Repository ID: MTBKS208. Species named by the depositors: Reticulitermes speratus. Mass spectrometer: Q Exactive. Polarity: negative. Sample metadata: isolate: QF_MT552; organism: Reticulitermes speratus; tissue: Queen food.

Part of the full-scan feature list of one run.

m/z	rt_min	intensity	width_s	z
262.8584	8.04	3.7e4	13	-
324.8592	8.04	3.1e4	10	-
334.8805	8.04	3.0e4	20	-
479.8031	8.04	3.0e4	20	-
342.8550	8.04	2.8e4	18	-
360.8819	8.04	2.8e4	18	-
457.7864	8.04	2.6e4	38	-
251.9823	8.04	2.5e4	26	-
364.9105	8.04	2.4e4	13	-
383.8575	8.04	1.8e4	18	-
441.8102	8.04	1.6e4	26	-
336.8796	8.04	1.5e4	60	-
376.8915	8.04	1.4e4	30	-
240.9025	8.08	1.7e4	142	-
321.8724	8.11	1.8e4	76	-
328.9042	8.11	1.8e4	187	-
550.8003	8.11	1.7e4	63	-
292.9190	8.11	1.7e4	20	-
334.9154	8.11	1.5e4	13	-
403.1977	8.11	1.3e4	24	-
241.1079	8.11	1.2e4	48	-
371.9018	8.11	1.1e4	15	-
246.8861	8.11	1.1e4	16	-
315.1451	8.18	1.2e4	41	-
449.8465	8.22	2.8e4	20	-
349.8679	8.22	2.0e4	16	-
480.9912	8.22	1.9e4	36	-
291.8653	8.22	1.8e4	65	-
260.9023	8.22	1.8e4	72	-
254.9395	8.22	1.8e4	108	-
302.8989	8.22	1.7e4	30	-
339.8768	8.22	1.7e4	46	-
326.8800	8.22	1.6e4	20	-
273.0983	8.22	1.6e4	78	-
257.9593	8.22	1.5e4	70	-
270.9290	8.22	1.4e4	25	-
299.1499	8.22	1.2e4	50	-
298.2471	8.28	1.6e4	96	-
283.9294	8.28	1.3e4	30	-
319.8459	8.28	1.1e4	18	-
